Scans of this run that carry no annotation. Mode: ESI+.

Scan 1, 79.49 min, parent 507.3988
BEGIN PEAKS
447.317 -> 0.171
448.375 -> 0.086
449.249 -> 0.088
449.991 -> 0.172
461.401 -> 0.158
462.353 -> 1.000
463.414 -> 0.041
471.476 -> 0.098
489.402 -> 0.808
490.310 -> 0.107
END PEAKS

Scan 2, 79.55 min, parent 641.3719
BEGIN PEAKS
194.982 -> 0.358
255.299 -> 0.076
283.223 -> 0.454
284.194 -> 0.144
311.143 -> 0.206
312.334 -> 0.140
313.291 -> 0.104
325.076 -> 0.071
351.218 -> 0.077
369.255 -> 0.078
383.219 -> 0.073
397.324 -> 0.074
405.290 -> 0.108
409.382 -> 0.078
427.155 -> 0.107
469.374 -> 0.140
506.463 -> 0.087
509.378 -> 0.157
511.397 -> 0.090
539.492 -> 0.091
553.379 -> 0.096
565.376 -> 0.089
566.536 -> 0.112
567.500 -> 0.088
578.486 -> 0.139
581.416 -> 0.338
583.421 -> 0.227
595.620 -> 0.135
596.497 -> 0.084
597.603 -> 0.086
598.471 -> 0.076
605.476 -> 0.217
606.540 -> 0.128
622.678 -> 0.287
623.538 -> 1.000
624.502 -> 0.474
END PEAKS

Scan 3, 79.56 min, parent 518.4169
BEGIN PEAKS
137.120 -> 0.062
138.156 -> 0.063
155.110 -> 0.065
191.235 -> 0.062
311.242 -> 0.081
332.252 -> 0.049
355.282 -> 0.051
387.159 -> 0.056
388.395 -> 0.092
401.176 -> 0.083
415.298 -> 0.049
418.422 -> 0.061
419.283 -> 0.661
424.242 -> 0.047
425.400 -> 0.057
430.499 -> 0.060
431.408 -> 0.072
433.922 -> 0.056
444.308 -> 0.114
455.316 -> 0.119
457.466 -> 0.113
458.414 -> 0.249
459.377 -> 0.159
460.307 -> 0.214
461.043 -> 0.085
467.203 -> 0.054
473.391 -> 0.361
474.425 -> 0.072
476.447 -> 0.090
482.479 -> 0.066
483.408 -> 0.218
499.704 -> 0.165
500.458 -> 1.000
501.364 -> 0.755
502.507 -> 0.077
509.791 -> 0.100
END PEAKS

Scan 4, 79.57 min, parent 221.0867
BEGIN PEAKS
102.952 -> 0.014
104.967 -> 0.032
116.968 -> 0.023
118.983 -> 0.328
132.999 -> 0.022
160.926 -> 0.019
161.030 -> 0.296
179.040 -> 0.081
221.087 -> 1.000
END PEAKS

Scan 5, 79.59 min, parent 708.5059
BEGIN PEAKS
100.111 -> 0.049
184.072 -> 0.140
439.201 -> 0.163
448.803 -> 0.103
495.263 -> 1.000
514.886 -> 0.082
551.325 -> 0.507
607.387 -> 0.107
622.802 -> 0.053
END PEAKS

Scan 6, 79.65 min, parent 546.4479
BEGIN PEAKS
447.295 -> 1.000
528.415 -> 0.077
529.444 -> 0.167
END PEAKS

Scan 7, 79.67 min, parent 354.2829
BEGIN PEAKS
103.091 -> 1.000
175.087 -> 0.686
337.272 -> 0.285
END PEAKS

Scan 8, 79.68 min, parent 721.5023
BEGIN PEAKS
100.112 -> 0.050
184.072 -> 1.000
185.076 -> 0.122
END PEAKS

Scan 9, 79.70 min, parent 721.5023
BEGIN PEAKS
184.000 -> 1.000
185.161 -> 0.355
303.176 -> 0.112
324.291 -> 0.110
404.935 -> 0.133
439.327 -> 0.137
457.382 -> 0.119
477.304 -> 0.125
481.324 -> 0.116
517.474 -> 0.160
533.379 -> 0.179
547.420 -> 0.145
567.465 -> 0.138
575.579 -> 0.266
578.624 -> 0.141
591.441 -> 0.234
597.684 -> 0.385
604.419 -> 0.147
605.347 -> 0.186
609.368 -> 0.162
622.572 -> 0.116
623.753 -> 0.480
632.937 -> 0.128
633.649 -> 0.150
647.514 -> 0.223
659.622 -> 0.292
661.585 -> 0.917
662.485 -> 0.204
663.554 -> 0.189
665.512 -> 0.123
676.741 -> 0.195
685.683 -> 0.127
687.706 -> 0.114
702.996 -> 0.431
703.748 -> 0.877
704.590 -> 0.433
END PEAKS

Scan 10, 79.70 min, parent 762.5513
BEGIN PEAKS
100.112 -> 0.640
124.999 -> 0.057
184.072 -> 1.000
495.263 -> 0.154
551.325 -> 0.090
END PEAKS

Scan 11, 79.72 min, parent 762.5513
BEGIN PEAKS
183.966 -> 0.325
607.381 -> 0.083
663.462 -> 1.000
744.632 -> 0.066
END PEAKS

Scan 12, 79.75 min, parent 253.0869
BEGIN PEAKS
100.112 -> 0.071
108.926 -> 0.621
116.967 -> 0.086
126.936 -> 0.139
132.962 -> 0.190
150.973 -> 0.052
168.983 -> 1.000
195.035 -> 0.072
211.030 -> 0.197
END PEAKS

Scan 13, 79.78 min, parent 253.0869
BEGIN PEAKS
169.024 -> 0.105
193.001 -> 0.169
195.078 -> 0.222
207.209 -> 0.070
210.980 -> 1.000
217.155 -> 0.141
235.137 -> 0.607
236.163 -> 0.055
END PEAKS

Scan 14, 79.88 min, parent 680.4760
BEGIN PEAKS
486.811 -> 0.057
568.453 -> 0.044
606.401 -> 0.077
608.431 -> 0.047
617.305 -> 0.051
620.579 -> 0.058
622.514 -> 0.056
623.380 -> 0.058
624.435 -> 0.306
626.909 -> 0.107
645.549 -> 0.059
662.484 -> 1.000
663.496 -> 0.249
END PEAKS

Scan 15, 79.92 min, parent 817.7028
BEGIN PEAKS
183.981 -> 1.000
185.045 -> 0.168
186.048 -> 0.058
632.714 -> 0.047
757.797 -> 0.111
758.823 -> 0.050
759.747 -> 0.087
775.487 -> 0.042
781.836 -> 0.040
782.747 -> 0.045
798.885 -> 0.069
799.779 -> 0.468
800.730 -> 0.096
END PEAKS

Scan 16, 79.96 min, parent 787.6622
BEGIN PEAKS
184.011 -> 1.000
727.717 -> 0.050
768.862 -> 0.040
769.758 -> 0.426
770.795 -> 0.064
END PEAKS

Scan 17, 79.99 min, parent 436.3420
BEGIN PEAKS
100.060 -> 0.564
324.939 -> 0.074
376.231 -> 0.057
391.207 -> 1.000
417.465 -> 0.064
418.347 -> 0.292
419.309 -> 0.119
END PEAKS

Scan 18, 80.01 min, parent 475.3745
BEGIN PEAKS
99.059 -> 0.072
113.154 -> 0.075
141.078 -> 0.151
148.934 -> 0.046
155.134 -> 0.092
169.137 -> 0.094
194.994 -> 0.048
237.020 -> 0.099
238.053 -> 0.076
239.023 -> 0.104
289.086 -> 0.159
303.106 -> 0.166
307.083 -> 0.079
317.211 -> 0.127
321.227 -> 0.055
335.302 -> 0.102
359.200 -> 0.051
363.167 -> 0.131
387.224 -> 0.087
401.213 -> 0.074
415.289 -> 0.115
417.201 -> 0.093
418.415 -> 0.076
419.247 -> 1.000
440.344 -> 0.053
457.328 -> 0.556
458.285 -> 0.165
END PEAKS

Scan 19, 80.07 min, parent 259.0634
BEGIN PEAKS
112.036 -> 0.046
147.150 -> 0.048
156.992 -> 0.189
161.107 -> 0.057
169.993 -> 0.061
177.176 -> 0.052
185.089 -> 0.111
187.239 -> 0.107
189.069 -> 0.054
197.162 -> 0.094
199.076 -> 0.438
201.188 -> 0.135
202.248 -> 0.054
203.141 -> 0.135
212.984 -> 0.064
217.056 -> 0.424
218.030 -> 0.095
227.188 -> 0.100
231.170 -> 0.055
241.149 -> 1.000
242.150 -> 0.457
END PEAKS

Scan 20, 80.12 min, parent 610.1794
BEGIN PEAKS
100.112 -> 0.045
149.044 -> 0.190
221.083 -> 0.325
239.093 -> 0.144
266.997 -> 0.059
281.049 -> 0.155
283.261 -> 0.112
285.008 -> 0.372
299.060 -> 0.215
344.975 -> 0.066
355.068 -> 1.000
400.982 -> 0.124
415.035 -> 0.082
418.993 -> 0.070
END PEAKS

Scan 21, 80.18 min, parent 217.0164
BEGIN PEAKS
99.137 -> 0.044
115.070 -> 0.101
121.141 -> 0.069
129.146 -> 0.123
133.116 -> 0.077
155.060 -> 0.552
157.086 -> 1.000
157.984 -> 0.132
161.143 -> 0.211
172.121 -> 0.060
173.074 -> 0.492
173.985 -> 0.052
175.096 -> 0.189
176.017 -> 0.234
185.207 -> 0.114
189.167 -> 0.073
199.097 -> 0.880
200.027 -> 0.092
END PEAKS

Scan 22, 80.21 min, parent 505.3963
BEGIN PEAKS
155.010 -> 0.054
253.174 -> 0.045
283.116 -> 0.044
375.268 -> 0.101
389.403 -> 0.047
399.179 -> 0.044
417.346 -> 0.117
427.298 -> 0.051
431.284 -> 0.077
433.089 -> 0.040
445.371 -> 0.145
447.088 -> 0.211
448.195 -> 0.059
459.450 -> 0.056
460.299 -> 0.068
469.445 -> 0.161
470.330 -> 0.053
486.571 -> 0.096
487.414 -> 1.000
488.257 -> 0.188
496.920 -> 0.169
END PEAKS

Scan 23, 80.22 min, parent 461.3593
BEGIN PEAKS
100.112 -> 0.087
149.022 -> 1.000
255.118 -> 0.048
387.169 -> 0.057
389.250 -> 0.132
END PEAKS

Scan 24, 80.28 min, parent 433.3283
BEGIN PEAKS
85.117 -> 0.319
99.094 -> 0.185
127.079 -> 0.576
141.051 -> 0.652
148.966 -> 0.184
210.948 -> 0.055
275.058 -> 1.000
289.083 -> 0.933
293.151 -> 0.294
307.182 -> 0.258
318.918 -> 0.063
320.935 -> 0.472
322.904 -> 0.383
415.358 -> 0.260
416.233 -> 0.063
END PEAKS

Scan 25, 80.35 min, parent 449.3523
BEGIN PEAKS
86.078 -> 0.120
100.113 -> 0.160
141.071 -> 0.789
142.093 -> 0.609
143.063 -> 0.201
149.020 -> 0.081
150.024 -> 0.056
277.276 -> 0.058
289.055 -> 0.381
290.138 -> 0.972
291.137 -> 1.000
307.232 -> 0.142
308.174 -> 0.305
309.195 -> 0.369
335.237 -> 0.049
361.278 -> 0.079
375.337 -> 0.051
389.264 -> 0.181
391.365 -> 0.104
403.449 -> 0.042
413.364 -> 0.088
431.318 -> 0.833
432.256 -> 0.143
433.113 -> 0.055
END PEAKS

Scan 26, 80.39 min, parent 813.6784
BEGIN PEAKS
184.014 -> 1.000
628.651 -> 0.176
753.742 -> 0.058
795.128 -> 0.057
795.821 -> 0.300
END PEAKS

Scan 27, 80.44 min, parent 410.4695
BEGIN PEAKS
100.036 -> 0.122
123.010 -> 0.083
217.006 -> 0.685
279.158 -> 0.047
280.232 -> 0.059
311.225 -> 0.085
336.316 -> 0.046
350.291 -> 0.241
351.278 -> 0.098
352.177 -> 0.081
353.280 -> 0.049
365.443 -> 0.062
369.244 -> 0.091
374.328 -> 0.060
375.334 -> 0.070
392.314 -> 1.000
393.270 -> 0.480
END PEAKS

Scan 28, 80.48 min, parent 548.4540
BEGIN PEAKS
201.154 -> 0.042
254.180 -> 0.046
291.212 -> 0.054
305.191 -> 0.132
306.071 -> 0.117
310.191 -> 0.055
312.141 -> 0.051
417.444 -> 0.070
418.250 -> 0.099
431.366 -> 0.049
448.403 -> 0.187
449.382 -> 0.517
460.377 -> 0.080
461.172 -> 0.057
471.407 -> 0.044
472.350 -> 0.041
474.524 -> 0.073
475.433 -> 0.255
485.497 -> 0.045
486.424 -> 0.051
487.508 -> 0.061
488.447 -> 0.175
489.548 -> 0.136
490.573 -> 0.245
491.325 -> 0.075
493.430 -> 0.065
502.580 -> 0.050
503.493 -> 0.090
512.456 -> 0.107
513.426 -> 0.129
529.631 -> 0.143
530.466 -> 1.000
531.355 -> 0.454
END PEAKS

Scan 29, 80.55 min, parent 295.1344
BEGIN PEAKS
123.011 -> 0.075
137.144 -> 0.055
149.149 -> 0.072
157.090 -> 0.046
177.118 -> 0.040
179.162 -> 0.046
207.093 -> 0.046
221.133 -> 0.068
235.142 -> 0.118
237.047 -> 0.830
238.055 -> 0.060
249.293 -> 0.067
253.168 -> 0.055
259.162 -> 0.139
277.193 -> 1.000
278.254 -> 0.067
END PEAKS

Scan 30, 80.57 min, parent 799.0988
BEGIN PEAKS
100.111 -> 0.127
112.911 -> 0.056
141.921 -> 0.055
146.981 -> 0.087
184.072 -> 1.000
188.819 -> 0.042
265.041 -> 0.049
272.818 -> 0.052
311.054 -> 0.055
312.920 -> 0.068
314.922 -> 0.095
350.153 -> 0.059
427.055 -> 0.068
429.063 -> 0.352
435.461 -> 0.050
438.714 -> 0.047
564.660 -> 0.043
739.558 -> 0.089
755.380 -> 0.061
759.616 -> 0.050
END PEAKS

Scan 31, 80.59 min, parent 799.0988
BEGIN PEAKS
184.005 -> 0.219
311.353 -> 0.064
410.945 -> 0.098
428.037 -> 0.047
429.168 -> 0.072
453.221 -> 0.048
537.459 -> 0.060
538.608 -> 0.052
539.898 -> 0.099
547.560 -> 0.098
586.848 -> 0.048
605.146 -> 0.057
651.689 -> 0.059
653.709 -> 0.075
655.682 -> 0.051
657.788 -> 0.168
658.698 -> 0.120
710.976 -> 0.052
711.919 -> 0.084
713.697 -> 0.061
733.591 -> 0.052
738.848 -> 0.111
739.650 -> 1.000
740.678 -> 0.396
741.600 -> 0.134
753.707 -> 0.114
755.104 -> 0.166
755.767 -> 0.179
756.626 -> 0.061
763.709 -> 0.225
765.626 -> 0.067
766.930 -> 0.050
780.132 -> 0.048
780.843 -> 0.621
781.781 -> 0.694
782.710 -> 0.049
END PEAKS

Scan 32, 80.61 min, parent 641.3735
BEGIN PEAKS
195.084 -> 0.447
283.257 -> 0.274
311.310 -> 0.181
313.276 -> 0.163
339.219 -> 0.117
351.281 -> 0.094
369.300 -> 0.084
371.237 -> 0.099
393.289 -> 0.094
405.424 -> 0.135
413.281 -> 0.085
450.748 -> 0.091
453.316 -> 0.157
459.268 -> 0.164
467.480 -> 0.090
469.459 -> 0.097
477.441 -> 0.081
509.422 -> 0.101
511.437 -> 0.088
513.545 -> 0.084
521.747 -> 0.095
523.523 -> 0.104
524.446 -> 0.096
547.523 -> 0.120
556.352 -> 0.118
567.456 -> 0.239
581.359 -> 0.471
582.504 -> 0.164
583.420 -> 0.251
585.557 -> 0.083
595.657 -> 0.137
605.557 -> 0.217
606.520 -> 0.143
622.736 -> 0.210
623.502 -> 1.000
624.602 -> 0.390
END PEAKS

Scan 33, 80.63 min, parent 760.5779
BEGIN PEAKS
184.053 -> 1.000
281.131 -> 0.052
283.063 -> 0.047
503.110 -> 0.044
504.169 -> 0.058
505.105 -> 0.081
700.767 -> 0.051
742.763 -> 0.186
743.633 -> 0.081
END PEAKS

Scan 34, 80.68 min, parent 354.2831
BEGIN PEAKS
103.087 -> 1.000
175.050 -> 0.749
336.352 -> 0.078
337.227 -> 0.333
END PEAKS

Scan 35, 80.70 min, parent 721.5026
BEGIN PEAKS
184.044 -> 0.276
184.991 -> 0.177
437.327 -> 0.135
475.384 -> 0.115
477.390 -> 0.108
485.171 -> 0.169
491.488 -> 0.112
493.270 -> 0.127
515.451 -> 0.144
517.292 -> 0.104
547.566 -> 0.177
562.388 -> 0.110
574.890 -> 0.113
580.539 -> 0.126
589.485 -> 0.148
595.502 -> 0.117
597.610 -> 0.165
604.396 -> 0.105
605.466 -> 0.158
609.460 -> 0.112
619.516 -> 0.102
621.350 -> 0.108
623.691 -> 0.333
627.412 -> 0.105
645.426 -> 0.142
647.622 -> 0.234
658.654 -> 0.166
659.737 -> 0.116
661.508 -> 1.000
663.407 -> 0.345
677.297 -> 0.161
679.144 -> 0.127
685.824 -> 0.173
686.690 -> 0.112
703.573 -> 0.950
704.606 -> 0.292
END PEAKS

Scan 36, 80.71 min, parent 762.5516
BEGIN PEAKS
100.112 -> 0.659
124.999 -> 0.054
184.072 -> 1.000
495.263 -> 0.158
551.325 -> 0.088
END PEAKS

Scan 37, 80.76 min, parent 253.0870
BEGIN PEAKS
100.112 -> 0.062
108.926 -> 0.679
109.101 -> 0.040
116.967 -> 0.088
126.936 -> 0.138
132.962 -> 0.203
150.973 -> 0.053
168.983 -> 1.000
195.035 -> 0.082
211.030 -> 0.199
END PEAKS

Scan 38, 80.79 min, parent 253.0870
BEGIN PEAKS
123.163 -> 0.044
168.918 -> 0.061
179.130 -> 0.069
192.952 -> 0.163
195.046 -> 0.292
197.118 -> 0.043
207.175 -> 0.081
210.962 -> 1.000
217.181 -> 0.129
235.140 -> 0.789
END PEAKS

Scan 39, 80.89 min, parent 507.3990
BEGIN PEAKS
225.101 -> 0.057
377.343 -> 0.047
407.361 -> 0.046
419.320 -> 0.074
445.436 -> 0.051
447.320 -> 0.268
448.392 -> 0.099
449.809 -> 0.377
461.508 -> 0.186
462.371 -> 0.909
463.264 -> 0.047
465.495 -> 0.040
471.353 -> 0.122
489.444 -> 1.000
490.396 -> 0.081
498.912 -> 0.047
END PEAKS

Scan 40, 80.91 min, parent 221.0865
BEGIN PEAKS
104.968 -> 0.032
116.967 -> 0.023
118.983 -> 0.318
132.999 -> 0.022
160.926 -> 0.022
161.030 -> 0.279
179.040 -> 0.079
221.087 -> 1.000
END PEAKS

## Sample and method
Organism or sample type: Mus musculus
Acquired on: LTQ Orbitrap Velos Pro
Method: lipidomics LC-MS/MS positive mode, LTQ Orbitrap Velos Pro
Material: lung
Time: 4 days
Data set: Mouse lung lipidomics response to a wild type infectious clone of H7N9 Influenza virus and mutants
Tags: omics, lipidomics, H7N9
